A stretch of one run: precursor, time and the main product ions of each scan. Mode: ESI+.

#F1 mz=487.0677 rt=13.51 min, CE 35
470.003 [4] 469.068 [5] 468.219 [10] 441.224 [100] 397.168 [12] 390.999 [10] 372.831 [5] 361.904 [5] 357.173 [8] 354.291 [5] 336.935 [5] 325.088 [14] 324.299 [9] 316.071 [10] 310.009 [8] 253.065 [5] 205.128 [6] 147.125 [6]

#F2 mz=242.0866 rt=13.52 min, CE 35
232.880 [2] 224.913 [25] 223.976 [100] 218.850 [1] 214.179 [3] 209.987 [2] 207.028 [13] 201.054 [1] 199.805 [1] 197.975 [7] 196.032 [4] 188.926 [17] 180.100 [2] 156.158 [1] 152.947 [1] 152.038 [1] 110.023 [1]

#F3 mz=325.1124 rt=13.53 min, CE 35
315.671 [10] 307.258 [2] 289.022 [6] 288.351 [2] 271.031 [2] 269.265 [34] 268.128 [100] 258.869 [1] 212.099 [4] 163.080 [2] 147.111 [2] 144.973 [1] 126.998 [1]

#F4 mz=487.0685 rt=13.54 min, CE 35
468.815 [12] 441.208 [100] 438.753 [6] 433.455 [20] 432.693 [7] 422.377 [11] 397.315 [17] 391.099 [5] 373.210 [15] 367.096 [7] 356.949 [33] 342.861 [11] 325.281 [7] 324.260 [13] 307.138 [9] 279.848 [17] 279.187 [12] 260.232 [14]

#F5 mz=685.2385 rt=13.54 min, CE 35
641.004 [95] 624.985 [67] 537.617 [36] 521.366 [14] 493.264 [79] 447.076 [100] 429.114 [35]

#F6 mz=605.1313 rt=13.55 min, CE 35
586.535 [28] 572.930 [19] 515.161 [29] 507.376 [17] 475.209 [17] 443.229 [100] 435.320 [59] 413.014 [62] 411.337 [71] 410.215 [29] 399.095 [37] 398.044 [24] 394.985 [20] 383.092 [22] 361.382 [22] 323.276 [17] 279.104 [20] 263.033 [46]

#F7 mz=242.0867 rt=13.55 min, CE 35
225.016 [27] 223.973 [100] 213.849 [2] 212.033 [2] 206.864 [13] 206.092 [4] 196.120 [2] 188.968 [17] 156.201 [2]

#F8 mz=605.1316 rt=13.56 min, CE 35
586.580 [91] 573.299 [38] 527.076 [28] 503.055 [37] 501.975 [28] 490.346 [31] 475.142 [32] 459.181 [35] 443.191 [82] 436.839 [25] 413.353 [76] 412.161 [26] 410.036 [38] 398.967 [37] 397.747 [37] 279.022 [35] 263.083 [100] 231.946 [26]

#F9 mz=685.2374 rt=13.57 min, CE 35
640.687 [26] 569.165 [46] 567.278 [25] 541.025 [100] 429.183 [78] 341.250 [45]

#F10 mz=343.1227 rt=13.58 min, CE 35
326.219 [26] 325.212 [100] 324.392 [82] 323.107 [42] 319.818 [28] 315.266 [34] 306.952 [15] 302.669 [16] 301.981 [98] 299.125 [20] 296.970 [37] 283.029 [16] 263.211 [15] 256.182 [15] 246.116 [28] 211.068 [15] 199.123 [16] 118.113 [21]

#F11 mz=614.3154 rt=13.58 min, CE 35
596.524 [2] 553.958 [3] 541.329 [6] 535.961 [3] 482.409 [10] 481.520 [2] 476.304 [4] 464.262 [4] 443.263 [100] 438.093 [3] 408.180 [3] 362.106 [16] 353.316 [6] 338.236 [2] 307.304 [4] 246.077 [6] 225.119 [2] 190.986 [5]

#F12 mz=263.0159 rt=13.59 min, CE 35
255.168 [23] 247.021 [3] 246.144 [100] 228.138 [12] 222.962 [7] 220.243 [6] 217.967 [32] 216.002 [5] 206.927 [4] 204.079 [13] 200.210 [4] 186.152 [5] 184.182 [15] 183.216 [5] 149.137 [4] 142.161 [6] 130.939 [5] 130.027 [22]

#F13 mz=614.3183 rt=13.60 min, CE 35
578.985 [12] 541.869 [9] 538.135 [12] 516.932 [9] 485.007 [7] 483.083 [10] 482.162 [6] 481.200 [10] 453.108 [24] 443.225 [100] 434.046 [15] 433.180 [16] 422.242 [18] 385.715 [5] 362.121 [24] 274.144 [11] 272.160 [17] 240.171 [4]

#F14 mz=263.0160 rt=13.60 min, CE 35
246.247 [100] 232.069 [9] 229.065 [15] 228.206 [29] 227.170 [16] 218.224 [52] 210.945 [6] 207.205 [19] 191.008 [12] 189.074 [16] 186.927 [6] 183.133 [52] 182.021 [6] 176.152 [5] 174.029 [22] 130.014 [18] 101.887 [5] 85.086 [8]

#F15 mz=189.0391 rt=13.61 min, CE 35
161.078 [2] 158.924 [14] 156.981 [38] 147.043 [3] 145.097 [16] 144.083 [50] 142.908 [100] 132.927 [2] 130.069 [2] 128.938 [9] 127.101 [6] 115.000 [22] 110.996 [1] 94.875 [2] 88.941 [14] 85.062 [2] 60.065 [3] 56.939 [2]

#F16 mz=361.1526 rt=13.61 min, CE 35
344.116 [34] 343.090 [100] 342.173 [31] 333.240 [4] 329.072 [12] 325.874 [67] 324.808 [74] 314.998 [13] 308.127 [6] 306.790 [9] 296.977 [6] 290.017 [7] 277.073 [7] 265.203 [4] 259.144 [8] 228.159 [6] 199.051 [9] 162.884 [5]

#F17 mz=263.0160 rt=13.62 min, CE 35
250.067 [7] 247.054 [100] 246.122 [40] 228.946 [37] 228.263 [7] 223.061 [13] 221.230 [6] 219.082 [12] 218.183 [5] 216.940 [5] 209.204 [7] 205.039 [13] 203.111 [14] 177.088 [10] 166.977 [11] 131.062 [7] 129.986 [8] 121.988 [8]

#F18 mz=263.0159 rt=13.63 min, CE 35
256.055 [22] 249.309 [9] 247.043 [100] 245.897 [19] 244.208 [12] 235.016 [7] 229.080 [50] 219.205 [18] 212.127 [18] 209.091 [28] 205.085 [16] 193.098 [8] 192.114 [7] 183.799 [18] 162.157 [7] 132.900 [9] 122.015 [12] 102.106 [7]

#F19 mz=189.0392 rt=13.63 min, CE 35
161.001 [4] 158.977 [14] 156.965 [46] 147.028 [7] 145.125 [19] 144.034 [71] 142.893 [100] 133.127 [3] 130.137 [2] 128.981 [10] 127.112 [7] 115.036 [22] 110.987 [1] 100.964 [1] 88.928 [17] 85.018 [3] 67.080 [1] 60.063 [5]

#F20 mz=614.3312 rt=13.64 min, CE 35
596.428 [5] 593.859 [13] 583.086 [3] 582.005 [7] 554.211 [16] 532.669 [4] 521.801 [4] 506.211 [7] 482.323 [3] 452.169 [9] 443.227 [100] 422.262 [3] 386.017 [7] 362.372 [13] 355.335 [6] 307.819 [4] 271.965 [11] 271.047 [4]

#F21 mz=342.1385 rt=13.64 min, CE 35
335.004 [5] 334.041 [20] 326.116 [12] 325.052 [100] 324.281 [61] 322.969 [9] 313.078 [16] 311.078 [6] 301.865 [58] 296.985 [15] 296.256 [7] 290.017 [5] 284.357 [8] 282.957 [23] 267.299 [9] 246.239 [5] 128.947 [5] 122.127 [6]

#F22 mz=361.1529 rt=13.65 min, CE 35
344.127 [72] 343.252 [84] 341.205 [7] 333.164 [22] 331.127 [9] 329.105 [15] 325.861 [81] 324.794 [100] 317.369 [7] 315.144 [15] 314.302 [8] 290.127 [12] 289.296 [8] 246.165 [21] 245.173 [6] 199.063 [13] 198.129 [12] 169.100 [7]

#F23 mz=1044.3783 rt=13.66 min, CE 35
1025.323 [100] 822.632 [60] 749.008 [21] 586.812 [38] 528.164 [17] 425.284 [46]

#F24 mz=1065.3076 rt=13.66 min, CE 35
964.353 [8] 920.326 [37] 919.412 [100] 902.444 [18] 901.360 [26] 788.626 [3] 717.499 [9] 716.282 [14] 699.467 [10] 698.406 [14]

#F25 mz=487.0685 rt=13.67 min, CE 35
470.092 [49] 469.084 [13] 452.274 [13] 442.246 [12] 414.757 [18] 406.675 [15] 400.247 [12] 398.213 [16] 373.299 [100] 354.978 [14] 347.693 [31] 337.011 [20] 298.351 [15] 296.055 [14] 271.081 [28] 267.111 [19] 262.831 [13] 246.229 [13]

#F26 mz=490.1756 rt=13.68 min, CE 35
472.181 [35] 471.305 [7] 466.813 [9] 458.110 [9] 454.917 [31] 418.936 [6] 410.177 [26] 362.764 [9] 352.080 [6] 342.344 [8] 322.900 [50] 287.034 [11] 276.234 [8] 272.259 [17] 264.850 [8] 254.888 [10] 211.240 [11] 147.916 [100]

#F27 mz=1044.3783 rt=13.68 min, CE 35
944.875 [80] 864.029 [28] 824.171 [34] 781.673 [100] 661.347 [17]

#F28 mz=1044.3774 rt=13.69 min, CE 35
822.345 [100] 690.534 [35] 539.251 [72] 528.058 [40]

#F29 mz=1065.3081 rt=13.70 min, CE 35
1048.124 [5] 1005.573 [13] 964.469 [7] 921.533 [3] 920.478 [63] 919.470 [100] 902.468 [31] 901.565 [44] 880.050 [2] 845.586 [10] 844.419 [2] 819.539 [2] 715.966 [1] 698.382 [25]

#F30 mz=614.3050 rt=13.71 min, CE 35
533.188 [4] 524.197 [4] 523.314 [10] 488.424 [7] 482.304 [11] 465.327 [6] 453.454 [5] 443.135 [100] 434.210 [5] 417.258 [5] 392.045 [5] 390.286 [8] 362.176 [55] 350.216 [8] 307.153 [9] 296.191 [10] 272.082 [6] 204.167 [9]

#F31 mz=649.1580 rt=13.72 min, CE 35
631.232 [100] 630.171 [25] 616.372 [38] 612.668 [41] 603.104 [82] 559.439 [34] 515.482 [53] 513.382 [43] 487.261 [97] 486.016 [24] 469.095 [45] 445.350 [25] 442.162 [87] 439.901 [37] 439.158 [65] 422.323 [39] 421.337 [72] 307.124 [51]

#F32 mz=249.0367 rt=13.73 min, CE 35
232.121 [16] 231.128 [100] 230.112 [12] 228.111 [5] 221.283 [4] 213.146 [6] 204.263 [2] 193.176 [6] 191.097 [3] 189.100 [3] 174.914 [2] 173.054 [27] 161.906 [2] 158.990 [4] 147.963 [2] 146.948 [3] 120.113 [3] 114.949 [13]

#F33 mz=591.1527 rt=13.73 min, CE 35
573.153 [100] 546.861 [1] 541.040 [6] 524.923 [1] 470.098 [2] 462.422 [3] 460.509 [1] 443.096 [2] 429.079 [2] 417.482 [2] 411.137 [2] 388.309 [6] 385.297 [1] 381.105 [2] 377.243 [2] 338.890 [2] 319.275 [2] 249.182 [3]

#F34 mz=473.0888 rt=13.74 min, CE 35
456.300 [3] 455.177 [41] 454.488 [21] 441.049 [4] 437.140 [100] 429.310 [3] 424.968 [2] 423.069 [4] 395.018 [9] 391.244 [2] 366.794 [3] 359.339 [12] 358.318 [5] 301.898 [3] 247.099 [13] 246.110 [53] 245.081 [58] 203.953 [3]

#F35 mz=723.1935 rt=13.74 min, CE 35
707.196 [63] 664.694 [15] 568.545 [41] 561.656 [13] 544.980 [25] 515.374 [38] 501.190 [25] 383.100 [100] 238.287 [38]

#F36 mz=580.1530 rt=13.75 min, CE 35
563.058 [2] 562.195 [6] 561.318 [4] 549.077 [3] 516.401 [7] 475.188 [8] 451.883 [3] 417.029 [4] 403.777 [7] 395.845 [2] 355.420 [2] 320.071 [3] 298.353 [4] 246.187 [8] 245.130 [5] 238.058 [100] 221.129 [7] 202.128 [2]

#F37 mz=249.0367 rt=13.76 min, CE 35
232.169 [9] 231.138 [100] 230.240 [35] 211.909 [6] 204.157 [5] 203.232 [7] 202.000 [10] 192.808 [6] 189.026 [9] 181.888 [9] 174.875 [10] 173.129 [11] 159.000 [6] 147.924 [6] 130.158 [4] 120.009 [8] 114.991 [11] 114.151 [5]

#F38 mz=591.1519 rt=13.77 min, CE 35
573.211 [100] 545.487 [3] 541.152 [4] 471.371 [2] 434.869 [3] 429.476 [3] 427.956 [2] 411.067 [2] 399.145 [4] 397.972 [2] 397.244 [2] 388.273 [4] 381.180 [2] 380.259 [2] 356.261 [2] 339.145 [3] 323.221 [2] 309.111 [4]

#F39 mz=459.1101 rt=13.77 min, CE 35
442.263 [1] 441.147 [100] 423.164 [56] 384.887 [3] 381.038 [14] 370.154 [1] 362.981 [2] 358.084 [3] 338.075 [1] 328.218 [2] 248.980 [1] 245.129 [48] 215.168 [2] 132.027 [1]

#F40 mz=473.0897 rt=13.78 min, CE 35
454.934 [37] 441.156 [3] 437.186 [100] 423.199 [1] 395.044 [2] 383.148 [2] 359.193 [2] 349.142 [4] 348.147 [1] 320.869 [2] 301.858 [1] 279.904 [2] 247.119 [5] 246.183 [35] 245.086 [33] 226.938 [1]

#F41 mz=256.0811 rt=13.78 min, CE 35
123.938 [100]

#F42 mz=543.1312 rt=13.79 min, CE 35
381.116 [100] 363.079 [5]

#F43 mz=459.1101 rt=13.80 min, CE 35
442.282 [1] 441.047 [95] 423.080 [51] 385.111 [1] 380.971 [8] 363.092 [1] 358.202 [9] 328.164 [5] 325.067 [1] 288.011 [1] 245.102 [100] 215.106 [2] 132.038 [2]

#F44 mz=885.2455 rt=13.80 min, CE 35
867.854 [8] 803.535 [100] 792.296 [33] 780.067 [29] 753.144 [29] 723.393 [27] 675.227 [36] 642.330 [29] 539.475 [43] 529.719 [8] 503.170 [63] 411.452 [8]

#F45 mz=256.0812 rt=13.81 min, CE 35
123.948 [100]

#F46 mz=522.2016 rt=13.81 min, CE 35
504.244 [16] 487.203 [3] 486.411 [4] 458.478 [2] 447.246 [2] 427.969 [2] 417.319 [2] 413.313 [2] 389.285 [4] 342.796 [100] 342.062 [15] 340.976 [2] 324.915 [81] 324.296 [6] 299.993 [2] 289.114 [3] 271.276 [2] 162.898 [5]

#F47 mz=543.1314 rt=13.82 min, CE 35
381.133 [100] 363.147 [4]

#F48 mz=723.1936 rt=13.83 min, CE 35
705.391 [100] 672.941 [23] 591.455 [17] 590.041 [13] 577.170 [46] 573.213 [11] 561.327 [22] 558.937 [15] 554.471 [21] 546.312 [15] 520.289 [27] 512.834 [9] 453.984 [8] 394.984 [18] 383.095 [11] 375.290 [12] 349.265 [9] 247.990 [21]

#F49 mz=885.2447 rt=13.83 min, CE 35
866.302 [37] 851.219 [29] 849.509 [48] 789.793 [58] 773.155 [31] 753.484 [24] 752.766 [21] 723.360 [42] 652.560 [23] 629.437 [30] 539.388 [100] 460.372 [21] 407.475 [79] 379.271 [47]

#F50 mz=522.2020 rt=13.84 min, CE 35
504.889 [8] 504.230 [18] 503.440 [8] 501.669 [8] 487.077 [4] 486.475 [5] 448.701 [4] 423.772 [3] 361.102 [3] 359.954 [3] 337.798 [4] 333.297 [3] 324.924 [100] 308.061 [2] 298.333 [5] 284.896 [3] 254.290 [3] 162.895 [8]

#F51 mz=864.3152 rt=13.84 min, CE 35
816.040 [69] 753.554 [72] 745.378 [23] 732.207 [19] 702.300 [37] 660.057 [31] 641.215 [68] 632.061 [100] 627.433 [22] 582.316 [61] 469.419 [47] 466.897 [30] 438.242 [34] 436.089 [71] 417.810 [53] 370.109 [99] 366.387 [21]

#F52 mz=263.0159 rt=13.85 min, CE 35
246.090 [10] 245.157 [100] 227.049 [39] 226.091 [10] 217.125 [5] 215.952 [15] 209.065 [5] 202.145 [3] 199.020 [4] 196.138 [4] 173.180 [4] 161.166 [6] 153.069 [3] 147.066 [4] 140.988 [4] 134.023 [4] 130.113 [6] 116.088 [6]

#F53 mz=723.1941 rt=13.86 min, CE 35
705.391 [27] 687.527 [15] 608.154 [6] 591.229 [5] 589.965 [41] 577.529 [17] 561.282 [17] 560.190 [20] 543.231 [14] 525.221 [33] 519.966 [12] 515.283 [24] 418.152 [28] 377.296 [100] 369.018 [20] 315.137 [12] 254.827 [12] 229.107 [15]

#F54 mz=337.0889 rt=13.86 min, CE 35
328.914 [5] 328.299 [100] 319.199 [37] 305.057 [8] 301.068 [10] 293.037 [9] 291.066 [3] 280.849 [2] 265.151 [2] 263.260 [4] 247.126 [3] 225.158 [2] 204.123 [5] 191.120 [9] 174.039 [7] 171.965 [5] 142.843 [3] 129.109 [2]

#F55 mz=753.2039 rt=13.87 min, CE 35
735.085 [82] 733.756 [25] 695.691 [42] 622.485 [16] 621.547 [58] 620.144 [17] 610.435 [26] 588.100 [19] 543.287 [43] 514.251 [26] 471.082 [60] 455.309 [20] 428.075 [19] 425.058 [24] 367.028 [100] 235.120 [48]

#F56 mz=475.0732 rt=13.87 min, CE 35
457.120 [8] 456.293 [3] 439.061 [100] 359.274 [1]

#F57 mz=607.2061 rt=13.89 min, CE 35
590.669 [20] 589.232 [49] 588.283 [100] 571.337 [41] 547.574 [87] 518.436 [22] 474.333 [72] 473.483 [26] 470.066 [24] 460.249 [28] 456.310 [17] 444.953 [18] 442.010 [22] 427.183 [24] 417.310 [30] 377.303 [17] 344.159 [19] 302.282 [17]

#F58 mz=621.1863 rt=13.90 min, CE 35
604.538 [24] 603.464 [25] 602.272 [24] 585.219 [13] 559.591 [13] 535.222 [11] 534.410 [20] 507.030 [17] 506.372 [36] 458.249 [14] 395.353 [19] 374.401 [10] 354.215 [16] 353.180 [100] 339.820 [12] 307.109 [10] 293.076 [25] 290.013 [11]

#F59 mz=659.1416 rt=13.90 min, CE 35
641.208 [2] 597.110 [2] 583.355 [3] 511.175 [2] 493.138 [100] 469.215 [30] 361.083 [2] 337.167 [20]

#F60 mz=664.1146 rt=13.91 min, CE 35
542.058 [100] 524.088 [97] 444.122 [1] 428.150 [3] 232.107 [5]

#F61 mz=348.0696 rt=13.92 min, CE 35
135.973 [100] 118.958 [7]

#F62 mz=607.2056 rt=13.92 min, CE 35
589.465 [97] 588.492 [100] 571.439 [37] 546.737 [33] 544.353 [25] 533.307 [26] 531.374 [23] 526.403 [23] 485.299 [22] 474.233 [64] 460.251 [83] 444.199 [48] 434.238 [21] 430.240 [20] 323.039 [30] 262.040 [30] 260.287 [21] 238.231 [32]

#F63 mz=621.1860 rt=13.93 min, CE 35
612.523 [18] 602.370 [57] 560.106 [100] 534.958 [23] 531.541 [17] 506.565 [49] 488.000 [23] 485.230 [21] 470.157 [22] 459.472 [12] 439.722 [20] 353.170 [85] 323.142 [74] 312.140 [18] 259.963 [14] 245.101 [18] 244.129 [14] 201.883 [21]

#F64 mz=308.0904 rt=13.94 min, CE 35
292.098 [1] 291.152 [7] 290.005 [3] 273.167 [1] 272.113 [1] 245.948 [1] 234.101 [15] 232.991 [12] 180.081 [60] 178.967 [100] 162.954 [12] 161.983 [26] 144.978 [1] 143.911 [3] 115.978 [1]

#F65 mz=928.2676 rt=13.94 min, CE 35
723.460 [24] 663.422 [43] 659.024 [100]

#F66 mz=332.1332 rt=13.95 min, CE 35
314.172 [100] 170.111 [8] 152.065 [8] 135.917 [2] 108.054 [2]

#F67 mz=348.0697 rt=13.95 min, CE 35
135.957 [100] 118.921 [6]

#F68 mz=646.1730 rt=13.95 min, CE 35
628.400 [17] 627.300 [28] 601.409 [15] 599.413 [7] 585.428 [13] 569.307 [5] 553.252 [5] 541.096 [6] 497.279 [13] 493.069 [21] 484.375 [9] 456.183 [13] 455.187 [100] 324.165 [6] 323.131 [49] 270.180 [5] 266.085 [5] 245.091 [11]

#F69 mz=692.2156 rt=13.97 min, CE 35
674.194 [11] 646.169 [49] 625.592 [14] 527.381 [48] 525.664 [26] 502.305 [32] 457.306 [32] 380.241 [100] 305.170 [51]

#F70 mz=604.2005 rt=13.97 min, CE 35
587.424 [29] 586.474 [73] 585.091 [50] 568.256 [24] 516.685 [30] 508.003 [21] 499.031 [33] 489.920 [56] 488.296 [84] 472.147 [22] 471.482 [29] 457.310 [33] 409.831 [81] 377.246 [72] 371.275 [21] 370.244 [37] 337.112 [31] 244.941 [100]

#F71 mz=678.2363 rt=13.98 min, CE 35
660.180 [32] 648.285 [14] 625.283 [21] 606.355 [85] 546.469 [41] 529.579 [17] 516.275 [46] 515.120 [18] 504.361 [54] 493.687 [17] 426.193 [82] 406.360 [22] 380.294 [100] 362.138 [43] 357.185 [27] 327.048 [19] 304.047 [54] 262.071 [65]

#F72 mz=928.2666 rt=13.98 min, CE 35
914.744 [44] 909.755 [24] 891.308 [14] 861.424 [30] 796.524 [34] 795.706 [84] 732.737 [33] 664.463 [15] 663.377 [37] 648.335 [11] 645.326 [38] 626.554 [27] 621.094 [19] 613.145 [100] 595.469 [35] 532.552 [51] 514.251 [23] 484.107 [29]

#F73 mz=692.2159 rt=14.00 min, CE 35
675.448 [100] 674.019 [37] 642.819 [18] 632.590 [37] 599.282 [16] 560.506 [43] 543.572 [53] 511.700 [27] 506.472 [30] 492.260 [60] 389.242 [61] 367.408 [67] 363.085 [19] 358.096 [34] 353.217 [31] 329.134 [11]

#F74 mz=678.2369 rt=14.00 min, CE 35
669.595 [35] 661.474 [40] 660.262 [21] 618.425 [37] 603.807 [18] 593.318 [19] 561.743 [100] 511.339 [13] 477.364 [12] 476.564 [67] 452.271 [25] 433.389 [14] 427.274 [44] 368.114 [43] 358.377 [20] 347.325 [18] 338.164 [20] 292.943 [86]

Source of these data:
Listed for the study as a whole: Petroselinum crispum, blank sample
Instrument: LTQ-FT (Thermo Fisher Scientific)
Sample: cultivar: Paramount; treatment: cultivation shelf grown; tissue: shoot; organism: Petroselinum crispum
Title: LC-MS analysis of parsley
Accession: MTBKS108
